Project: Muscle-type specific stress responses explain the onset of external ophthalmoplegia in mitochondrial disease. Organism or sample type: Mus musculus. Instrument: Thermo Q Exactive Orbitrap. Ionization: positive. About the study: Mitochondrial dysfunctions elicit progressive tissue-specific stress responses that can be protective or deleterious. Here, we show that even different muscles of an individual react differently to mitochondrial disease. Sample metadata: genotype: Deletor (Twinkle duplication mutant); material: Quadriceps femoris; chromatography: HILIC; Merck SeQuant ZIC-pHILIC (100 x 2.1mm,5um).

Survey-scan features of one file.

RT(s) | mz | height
220 | 69.045 | 4.0e7
220 | 266.152 | 1.3e7
220 | 229.155 | 1.1e7
220 | 260.186 | 8.9e6
220 | 298.097 | 7.9e6
220 | 124.053 | 5.5e6
220 | 270.155 | 4.5e6
220 | 314.181 | 4.4e6
220 | 102.091 | 3.5e6
220 | 186.149 | 2.8e6
221 | 148.097 | 3.6e7
221 | 130.086 | 2.8e7
222 | 69.045 | 3.2e8
223 | 69.045 | 3.4e8
224 | 246.170 | 2.4e7
224 | 83.061 | 4.2e6
224 | 209.102 | 3.6e6
224 | 153.066 | 3.1e6
225 | 69.045 | 1.6e8
225 | 250.094 | 4.7e6
225 | 74.097 | 3.1e6
227 | 134.081 | 6.7e6
227 | 118.086 | 3.9e6
227 | 104.071 | 3.1e6
231 | 134.081 | 2.4e7
231 | 106.086 | 2.4e6
231 | 116.071 | 2.4e6
232 | 244.155 | 4.2e6
238 | 169.061 | 2.3e6
241 | 160.133 | 7.2e6
241 | 138.128 | 2.5e6
242 | 251.160 | 9.0e6
248 | 232.155 | 7.2e7
254 | 144.139 | 4.3e6
254 | 150.113 | 3.1e6
261 | 104.071 | 4.5e6
261 | 74.097 | 4.0e6
261 | 82.053 | 2.7e6
262 | 220.118 | 1.3e8
262 | 242.100 | 1.8e7
262 | 144.139 | 1.2e7
262 | 138.128 | 7.5e6
262 | 202.108 | 7.2e6
262 | 160.133 | 4.7e6
262 | 184.097 | 3.6e6
262 | 134.027 | 2.6e6
262 | 194.085 | 2.3e6
263 | 276.181 | 2.3e6
275 | 268.104 | 2.8e7
276 | 136.062 | 3.0e6
276 | 301.140 | 2.8e6
276 | 104.071 | 2.6e6
279 | 164.092 | 5.2e6
279 | 215.139 | 4.8e6
279 | 258.170 | 4.5e6
286 | 123.055 | 6.4e6
286 | 139.050 | 3.3e6
291 | 212.095 | 2.0e7
291 | 242.114 | 5.3e6
291 | 230.248 | 4.0e6
291 | 171.077 | 3.1e6
292 | 136.062 | 3.4e7
295 | 146.118 | 9.2e6
296 | 114.066 | 4.9e7
296 | 83.060 | 6.7e6
296 | 123.055 | 5.3e6
296 | 104.071 | 4.6e6
296 | 74.097 | 4.5e6
296 | 82.053 | 3.1e6
301 | 218.139 | 3.2e7
302 | 241.155 | 4.3e6
304 | 115.070 | 1.6e7
305 | 118.086 | 3.8e6
306 | 114.062 | 3.5e6
309 | 114.071 | 2.9e6
310 | 227.125 | 9.6e7
310 | 249.107 | 2.7e6
310 | 144.175 | 2.4e6
311 | 114.066 | 4.2e8
311 | 115.063 | 4.5e6
311 | 229.143 | 2.7e6
311 | 230.152 | 2.6e6
313 | 229.155 | 3.6e8
313 | 136.048 | 3.5e6
315 | 158.118 | 2.0e7
316 | 83.060 | 4.8e6
316 | 74.097 | 3.0e6
319 | 166.086 | 9.0e7
326 | 212.095 | 1.8e7
327 | 166.086 | 2.6e8
330 | 120.081 | 3.5e7
330 | 171.113 | 3.9e6
331 | 202.217 | 7.4e6
334 | 137.081 | 2.2e7
334 | 83.060 | 5.9e6
334 | 446.219 | 3.9e6
334 | 281.140 | 3.7e6
334 | 74.097 | 3.4e6
338 | 119.070 | 4.3e6
338 | 154.108 | 2.9e6
340 | 242.114 | 1.2e7
340 | 303.122 | 6.0e6
342 | 104.071 | 4.2e6
342 | 144.102 | 2.9e6
344 | 119.070 | 3.6e6
352 | 138.043 | 2.5e6
353 | 144.102 | 3.3e7
354 | 159.028 | 8.6e6
354 | 104.071 | 3.2e6
356 | 138.049 | 1.6e7
358 | 262.165 | 2.0e7
358 | 74.097 | 2.8e6
359 | 295.066 | 5.6e6
359 | 137.050 | 2.4e6
359 | 240.109 | 2.3e6
361 | 137.046 | 4.3e8
361 | 144.102 | 6.4e7
361 | 138.043 | 6.4e6
361 | 265.130 | 3.2e6
362 | 273.084 | 1.1e7
363 | 114.066 | 3.1e6
363 | 269.125 | 3.1e6
365 | 137.042 | 3.1e6
366 | 61.040 | 5.4e7
367 | 61.040 | 8.0e7
368 | 61.040 | 1.1e8
368 | 76.076 | 1.1e7
369 | 132.102 | 2.3e7
369 | 74.097 | 3.1e6
370 | 102.066 | 3.7e6
372 | 61.040 | 1.5e8
372 | 83.060 | 4.3e6
373 | 61.040 | 1.8e8
374 | 268.141 | 2.6e6
375 | 61.040 | 1.8e8
375 | 121.072 | 1.9e7
376 | 61.040 | 2.1e8
376 | 102.066 | 5.2e6
379 | 61.040 | 1.6e8
379 | 132.102 | 1.5e8
381 | 61.040 | 1.3e8
381 | 86.097 | 2.1e7
381 | 407.239 | 6.5e6
382 | 133.105 | 8.9e6
383 | 58.065 | 2.4e6
384 | 205.120 | 3.1e6
387 | 359.104 | 6.7e6
388 | 58.065 | 5.7e6
389 | 204.133 | 1.9e7
389 | 204.135 | 1.1e7
389 | 204.047 | 3.8e6
391 | 204.123 | 2.4e9
391 | 205.121 | 6.7e6
392 | 85.028 | 7.8e6
394 | 204.131 | 1.4e7
396 | 204.044 | 3.6e6
397 | 58.065 | 5.2e6
397 | 83.060 | 5.2e6
398 | 204.198 | 2.6e6
403 | 127.073 | 1.0e7
406 | 104.071 | 3.2e6
409 | 299.172 | 9.6e6
409 | 130.086 | 5.3e6
411 | 132.102 | 8.3e7
411 | 86.097 | 1.4e7
411 | 118.083 | 5.9e6
412 | 118.091 | 5.5e6
415 | 118.086 | 7.4e8
415 | 119.090 | 4.1e7
415 | 235.165 | 5.9e6
415 | 58.065 | 4.8e6
415 | 59.073 | 3.7e6
417 | 174.185 | 9.6e6
417 | 118.090 | 5.2e6
417 | 61.040 | 2.2e6
418 | 118.089 | 1.2e7
418 | 133.032 | 1.0e7
418 | 332.164 | 4.1e6
418 | 74.097 | 3.7e6
419 | 400.183 | 2.8e6
422 | 138.043 | 3.9e6
425 | 104.053 | 5.2e6
426 | 269.088 | 1.2e8
426 | 537.169 | 1.3e7
426 | 418.139 | 5.7e6
426 | 138.043 | 4.9e6
427 | 137.046 | 3.5e8
427 | 150.059 | 1.3e8
427 | 248.149 | 7.6e7
427 | 133.032 | 6.0e7
427 | 83.060 | 6.9e6
427 | 151.062 | 6.5e6
427 | 61.040 | 2.8e6
427 | 82.053 | 2.5e6
434 | 164.092 | 2.9e7
437 | 291.070 | 3.4e6
438 | 227.114 | 4.4e6
439 | 104.071 | 4.6e6
440 | 74.097 | 2.8e6
442 | 123.055 | 2.6e6
447 | 83.060 | 3.5e6
447 | 123.055 | 2.7e6
448 | 138.055 | 9.4e7
448 | 205.097 | 4.3e7
448 | 188.071 | 2.9e7
448 | 228.098 | 7.5e6
448 | 157.061 | 5.6e6
449 | 139.050 | 4.3e6
452 | 114.066 | 2.3e6
454 | 201.052 | 1.5e7
454 | 182.048 | 5.6e6
454 | 194.085 | 3.8e6
455 | 224.113 | 8.8e6
455 | 171.113 | 6.3e6
456 | 83.060 | 4.9e6
459 | 58.065 | 6.3e6
461 | 116.107 | 5.6e7
461 | 117.110 | 3.5e6
465 | 58.066 | 6.5e6
466 | 112.051 | 3.2e6
466 | 148.097 | 2.5e6
468 | 104.071 | 2.1e7
468 | 58.066 | 6.3e6
468 | 83.060 | 4.3e6
468 | 74.097 | 3.5e6
472 | 244.093 | 1.8e7
472 | 487.179 | 7.6e6
473 | 148.097 | 4.8e6
473 | 173.092 | 2.9e6
474 | 104.071 | 3.0e7
476 | 72.081 | 5.2e6
479 | 72.081 | 2.3e7
479 | 119.090 | 3.0e6
481 | 114.066 | 2.3e6
483 | 72.081 | 3.9e7
485 | 118.086 | 1.7e8
486 | 72.081 | 4.1e7
486 | 130.086 | 2.0e7
486 | 224.113 | 5.1e6
490 | 130.086 | 2.8e7
499 | 160.097 | 7.3e6
500 | 116.071 | 7.1e6
502 | 170.093 | 3.1e7
503 | 114.066 | 2.4e6
505 | 83.060 | 4.2e6
506 | 160.097 | 3.3e7
507 | 70.065 | 2.4e7
507 | 150.090 | 6.5e6
507 | 299.172 | 3.8e6
507 | 232.124 | 3.7e6
507 | 262.129 | 3.0e6
507 | 282.120 | 2.7e6
508 | 70.065 | 3.2e7
508 | 117.074 | 2.3e7
508 | 116.066 | 3.5e6
509 | 116.074 | 3.8e6
511 | 116.071 | 4.9e8
511 | 70.065 | 3.4e7
511 | 231.134 | 3.3e6
514 | 70.065 | 3.5e7
515 | 267.137 | 5.6e6
516 | 189.124 | 4.0e6
517 | 327.159 | 2.6e6
518 | 229.155 | 2.0e8
518 | 198.089 | 2.6e6
520 | 136.076 | 2.4e6
523 | 588.111 | 4.8e6
523 | 146.081 | 3.8e6
523 | 90.091 | 2.9e6
524 | 212.095 | 4.9e7
524 | 143.082 | 1.6e7
525 | 136.076 | 1.3e7
525 | 104.071 | 9.0e6
527 | 182.081 | 1.1e8
527 | 165.055 | 1.3e7
527 | 161.092 | 9.2e6
527 | 130.159 | 2.9e6
528 | 162.113 | 1.3e9
530 | 162.104 | 7.4e6
530 | 162.102 | 4.2e6
530 | 162.100 | 3.0e6
531 | 166.053 | 3.5e7
531 | 162.105 | 1.6e7
534 | 162.113 | 2.0e9
534 | 58.065 | 1.2e7
534 | 163.110 | 8.9e6
534 | 59.073 | 4.1e6
534 | 161.131 | 3.8e6
535 | 160.133 | 9.2e8
536 | 162.118 | 1.2e7
536 | 60.081 | 3.2e6
536 | 162.166 | 3.1e6
537 | 59.073 | 3.0e6
537 | 162.125 | 2.3e6
538 | 146.118 | 8.2e7
538 | 160.128 | 5.9e6
538 | 279.145 | 4.5e6
539 | 348.134 | 3.1e6
542 | 175.108 | 5.3e7
544 | 357.213 | 3.1e7
544 | 247.058 | 3.3e6
544 | 224.128 | 2.6e6
546 | 262.129 | 1.4e7
546 | 385.129 | 7.5e6
548 | 83.060 | 4.5e6
548 | 74.096 | 4.1e6
549 | 104.071 | 7.2e6
553 | 212.095 | 3.9e7
555 | 118.086 | 9.2e6
556 | 167.049 | 3.5e6
556 | 194.085 | 2.4e6
557 | 248.113 | 1.1e7
557 | 452.218 | 4.9e6
558 | 121.570 | 7.7e6
559 | 96.068 | 3.6e6
563 | 96.068 | 5.4e6
563 | 176.128 | 2.6e6
564 | 121.570 | 1.2e7
565 | 241.130 | 2.3e9
565 | 481.252 | 9.7e7
565 | 721.375 | 5.6e6
565 | 95.060 | 3.2e6
565 | 109.076 | 2.5e6
566 | 285.120 | 9.7e7
566 | 170.093 | 3.0e7
566 | 197.140 | 6.4e6
566 | 224.103 | 3.8e6
566 | 153.066 | 2.9e6
566 | 60.281 | 2.7e6
566 | 194.093 | 2.4e6
566 | 124.087 | 2.4e6
567 | 121.069 | 1.1e8
567 | 212.103 | 5.5e7
567 | 242.127 | 2.9e7
567 | 241.117 | 2.0e7
567 | 241.140 | 1.1e7
567 | 241.146 | 6.8e6
567 | 168.113 | 5.8e6
570 | 109.076 | 2.3e6
572 | 74.060 | 2.7e6
573 | 276.192 | 3.4e7
573 | 90.055 | 5.5e6
575 | 104.071 | 4.8e6
575 | 205.119 | 2.5e6
575 | 224.128 | 2.5e6
577 | 212.095 | 4.9e7
577 | 171.113 | 3.6e6
578 | 120.066 | 8.4e7
578 | 74.060 | 9.3e6
578 | 102.055 | 8.6e6
578 | 194.085 | 2.4e6
578 | 401.215 | 2.4e6
581 | 256.093 | 8.9e6
582 | 126.022 | 9.9e6
582 | 104.071 | 5.3e6
584 | 74.097 | 3.2e6
587 | 126.022 | 1.8e8
587 | 104.071 | 3.9e6
588 | 83.060 | 4.7e6
589 | 258.110 | 5.5e8
589 | 74.097 | 4.5e6
589 | 184.074 | 2.8e6
591 | 126.025 | 7.3e6
593 | 108.012 | 6.1e6
593 | 132.065 | 5.8e6
593 | 643.108 | 3.0e6
594 | 251.037 | 1.5e8
594 | 143.049 | 2.5e7
594 | 518.093 | 1.1e7
594 | 167.049 | 1.1e7
594 | 393.078 | 7.9e6
595 | 126.022 | 6.4e8
595 | 376.052 | 4.3e7
595 | 501.066 | 3.3e7
595 | 626.081 | 1.7e7
595 | 127.022 | 5.6e6
595 | 751.095 | 3.3e6
595 | 768.122 | 3.0e6
596 | 127.019 | 2.3e6
599 | 132.071 | 2.9e7
599 | 132.118 | 7.9e6
600 | 132.072 | 2.3e7
600 | 632.136 | 6.4e6
600 | 465.100 | 2.5e6
601 | 507.121 | 2.1e7
601 | 257.092 | 7.5e6
601 | 132.061 | 5.0e6
601 | 57.045 | 2.5e6
602 | 132.072 | 3.6e7
602 | 513.176 | 1.4e7
602 | 215.070 | 6.1e6
602 | 638.191 | 5.6e6
603 | 133.074 | 5.3e7
605 | 132.077 | 5.3e9
605 | 388.161 | 3.6e6
605 | 769.259 | 3.1e6
606 | 263.146 | 3.5e8
606 | 90.055 | 7.2e7
606 | 644.245 | 8.5e6
606 | 264.143 | 5.6e6
